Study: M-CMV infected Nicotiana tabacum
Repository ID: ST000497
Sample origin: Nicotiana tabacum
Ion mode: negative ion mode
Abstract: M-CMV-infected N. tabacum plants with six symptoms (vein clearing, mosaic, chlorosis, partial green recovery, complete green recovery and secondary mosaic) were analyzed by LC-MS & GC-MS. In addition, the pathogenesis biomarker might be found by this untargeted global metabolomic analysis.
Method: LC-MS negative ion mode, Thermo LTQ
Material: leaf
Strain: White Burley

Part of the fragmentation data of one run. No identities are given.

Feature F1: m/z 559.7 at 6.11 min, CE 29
427.4 100
428.4 33
559.6 2

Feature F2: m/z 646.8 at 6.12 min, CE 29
235.2 1
237.2 6
238.2 1
261.2 2
263.2 26
264.2 3
268.2 1
281.2 2
298.4 2
347.4 12
348.3 2
349.4 1
363.9 4
364.6 38
365.4 53
366.5 14
367.4 4
390.4 97
391.4 26
392.5 8
393.4 3
406.5 20
407.5 4
408.6 2
587.6 1
598.7 17
599.7 7
614.7 35
615.9 20
616.8 85
617.7 36
627.7 100
628.8 49
629.8 20

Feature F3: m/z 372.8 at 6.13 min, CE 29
255.3 2
315.2 1
329.3 2
331.4 8
341.3 100
345.4 1
353.3 1
354.4 3
355.4 11
356.3 1
357.2 2
359.4 25

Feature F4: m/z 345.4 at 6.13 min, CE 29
313.2 100
314.3 24
331.2 29
332.3 8

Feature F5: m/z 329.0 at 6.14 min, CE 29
187.2 1
211.1 1
229.2 2
241.3 2
242.2 1
246.4 1
253.5 1
255.2 2
256.1 1
259.9 1
269.0 1
283.5 2
285.2 5
292.2 2
293.1 3
295.1 2
296.1 2
297.2 11
298.2 2
310.1 9
311.3 100
312.2 17
313.4 2
327.0 1

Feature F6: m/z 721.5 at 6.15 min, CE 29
253.2 1
255.2 100
256.3 13
391.3 23
392.3 3
465.3 17
466.3 3
483.3 19
484.3 6
627.7 4
628.9 7
629.8 23
630.7 7
631.8 2
703.7 3
704.7 1

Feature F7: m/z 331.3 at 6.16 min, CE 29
313.3 100
314.4 22
331.4 25

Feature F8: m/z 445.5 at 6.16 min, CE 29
161.9 1
177.1 5
191.1 12
192.1 2
295.3 5
296.3 1
313.3 100
314.3 22
331.3 19
332.3 4
415.5 38
416.4 12
427.4 15
428.4 6

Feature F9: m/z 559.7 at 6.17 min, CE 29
427.4 100
428.4 31
559.6 2

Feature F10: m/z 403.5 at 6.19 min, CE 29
148.8 11
295.3 1
313.3 81
314.3 18
331.3 16
332.3 4
385.3 2
387.4 100
388.5 31

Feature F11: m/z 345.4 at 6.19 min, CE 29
313.3 100
314.3 22
327.4 1
331.4 30
332.4 7

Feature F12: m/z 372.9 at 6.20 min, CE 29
255.3 2
323.5 1
328.6 2
331.2 5
341.4 100
342.3 2
354.1 3
355.2 8
356.1 3
359.4 27
373.2 7

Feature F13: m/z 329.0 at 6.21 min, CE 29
171.0 4
209.0 2
211.4 1
225.4 1
229.0 2
233.1 2
240.1 1
241.2 1
252.0 2
255.2 7
283.2 3
285.5 4
292.1 3
293.3 2
295.4 2
296.3 1
297.3 4
298.2 1
310.5 21
311.2 100
312.2 20
313.5 1
329.1 6

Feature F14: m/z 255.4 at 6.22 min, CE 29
237.0 8
238.1 3
255.2 100

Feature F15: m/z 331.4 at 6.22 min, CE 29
313.3 100
314.3 23
331.2 26

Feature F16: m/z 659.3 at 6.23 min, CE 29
255.2 100
328.9 2
423.3 1
585.2 1
627.6 10
628.7 1
641.7 4

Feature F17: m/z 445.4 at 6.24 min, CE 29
190.9 12
192.1 2
295.4 5
296.4 1
313.3 100
314.3 21
331.3 18
332.3 5
415.3 39
416.3 12
427.5 14
428.6 5

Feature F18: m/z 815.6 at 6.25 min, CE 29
255.2 1
277.2 2
537.4 100
538.5 20
555.5 3
559.3 76
560.3 21
577.5 3

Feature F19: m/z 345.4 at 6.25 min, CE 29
313.2 100
314.2 24
327.4 1
331.3 29
332.3 8

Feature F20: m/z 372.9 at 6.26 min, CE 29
273.2 1
280.7 1
283.4 2
298.3 2
299.4 3
311.0 3
313.8 3
328.4 2
331.3 6
337.5 1
338.5 1
340.8 7
341.5 100
345.7 2
355.0 17
356.1 4
357.2 1
359.4 30

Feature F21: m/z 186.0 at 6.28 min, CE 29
72.9 4
87.8 3
88.9 6
89.8 6
90.9 18
91.8 35
92.9 22
93.9 4
103.8 4
105.0 4
110.8 8
111.7 3
114.9 8
115.9 14
117.0 10
122.0 13
123.0 18
123.9 37
124.9 23
127.8 4
133.9 6
134.8 15
136.0 7
140.1 8
141.0 19
142.0 5
145.8 22
146.9 45
147.9 47
148.8 18
153.9 9
154.9 7
156.1 4
165.7 43
166.8 100
167.9 58

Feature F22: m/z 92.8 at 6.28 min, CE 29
73.9 1
92.8 100

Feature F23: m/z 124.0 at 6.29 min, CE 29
59.7 9
61.8 84
79.6 59
82.0 1
90.8 14
96.8 10
104.1 3
104.8 23
105.9 2
123.9 100

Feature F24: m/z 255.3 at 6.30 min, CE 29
112.9 1
129.0 1
149.8 1
151.0 1
155.2 1
163.7 1
178.9 1
183.0 1
191.8 2
195.0 3
199.0 1
209.1 3
210.2 3
210.9 7
212.0 3
222.2 1
223.1 3
224.1 1
227.2 1
234.4 1
235.9 2
237.1 23
238.3 2
255.2 100

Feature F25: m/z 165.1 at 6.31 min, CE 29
60.8 10
70.9 4
73.9 30
74.7 24
84.0 6
84.9 7
85.9 5
86.7 14
87.9 5
91.0 12
92.0 5
92.7 36
99.8 10
100.8 30
101.9 30
102.9 8
103.8 7
104.9 6
105.9 7
114.9 8
118.7 7
119.8 15
120.8 100
121.8 15
131.8 14
132.8 49
133.9 22
135.8 26
136.7 89
137.8 6
144.9 4
146.8 62
148.3 8
149.0 69
149.9 7
165.0 39

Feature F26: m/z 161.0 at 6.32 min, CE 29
58.7 8
70.7 3
72.8 13
74.9 1
82.8 6
84.9 8
87.0 5
88.8 9
96.8 12
98.7 7
100.9 23
101.8 2
102.8 3
112.7 20
114.1 2
114.7 5
115.7 7
116.7 100
117.8 3
124.9 3
127.9 3
129.1 4
130.3 28
131.0 22
132.7 32
134.0 2
142.1 2
142.9 13
146.9 2
160.9 20

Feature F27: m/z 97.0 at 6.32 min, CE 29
52.7 3
78.9 1
96.8 100

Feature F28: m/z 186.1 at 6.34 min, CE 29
73.6 3
88.8 4
89.9 11
90.7 21
91.8 24
92.8 24
93.7 4
103.9 3
109.4 4
110.5 6
115.8 22
116.9 14
121.0 3
122.0 16
122.9 17
123.9 47
125.0 29
134.8 8
135.7 5
140.2 4
140.9 17
141.9 7
143.0 4
146.0 12
146.9 45
148.1 54
149.0 19
153.9 6
154.9 16
155.9 5
165.2 7
165.9 41
167.0 100
168.0 63
169.1 4
186.0 8

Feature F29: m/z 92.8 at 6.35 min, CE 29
61.0 1
92.7 100

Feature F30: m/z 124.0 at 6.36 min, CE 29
59.9 9
61.7 100
78.7 14
79.7 74
80.9 1
90.8 10
91.8 5
96.8 4
103.7 12
104.9 36
105.8 3
110.0 1
123.9 74

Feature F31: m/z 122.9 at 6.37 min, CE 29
59.8 3
77.7 2
90.9 1
93.1 1
94.9 1
103.9 3
104.9 5
122.8 100

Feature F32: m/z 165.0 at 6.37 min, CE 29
59.9 8
60.8 7
72.8 4
73.8 18
74.9 18
75.9 10
83.6 9
86.7 12
88.8 5
90.8 6
91.7 8
92.9 20
99.8 14
100.9 21
102.1 18
103.0 15
103.8 4
104.8 3
105.7 6
119.0 8
120.0 7
120.8 37
122.1 6
131.8 13
133.0 39
133.9 20
134.9 4
135.9 33
136.9 100
137.8 4
145.1 6
146.0 4
147.0 32
148.7 54
149.8 11
165.0 23

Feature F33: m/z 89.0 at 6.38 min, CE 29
70.9 1
74.9 1
88.8 100

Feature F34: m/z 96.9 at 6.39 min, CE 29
52.7 2
96.7 100

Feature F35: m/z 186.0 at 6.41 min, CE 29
89.1 5
89.8 9
90.8 15
91.8 20
92.7 11
93.8 4
96.9 3
103.8 3
104.9 5
115.7 13
116.9 12
120.5 3
121.8 17
123.0 13
123.9 36
124.9 38
126.0 3
134.9 6
135.8 5
140.0 4
140.9 16
141.8 4
143.0 4
146.0 8
146.8 39
148.0 31
148.9 14
154.0 7
155.2 9
156.1 3
164.9 4
165.9 33
166.9 100
168.0 40
168.9 4
186.0 6

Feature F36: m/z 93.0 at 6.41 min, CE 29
89.9 1
92.8 100

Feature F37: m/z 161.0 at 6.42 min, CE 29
58.8 15
70.7 4
72.6 18
74.7 2
82.8 5
84.9 8
86.8 2
88.8 19
96.8 14
97.8 2
98.9 5
100.8 27
102.9 2
112.8 20
114.7 13
116.7 100
117.8 2
120.8 2
129.0 3
130.2 14
131.0 47
132.7 33
133.9 3
141.0 2
141.9 2
142.9 17
160.9 26

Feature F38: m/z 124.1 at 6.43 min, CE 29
59.8 6
61.6 100
77.6 3
79.7 81
90.8 3
91.8 9
92.9 8
93.8 1
96.9 4
103.8 18
104.9 35
105.8 9
123.8 44

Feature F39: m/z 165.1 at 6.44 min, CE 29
59.8 7
60.7 10
72.8 6
73.8 23
74.8 22
75.8 6
83.8 6
86.6 12
90.8 5
91.7 8
92.8 19
99.9 11
101.0 27
101.9 38
102.9 15
103.9 8
105.7 6
114.8 5
117.8 9
118.8 8
120.0 10
120.9 34
122.0 6
128.0 3
131.9 18
132.8 46
134.0 13
135.0 4
135.8 23
136.8 100
146.2 9
147.0 26
148.1 6
148.9 49
149.9 11
165.0 25

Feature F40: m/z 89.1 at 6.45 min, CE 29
74.9 1
88.8 100
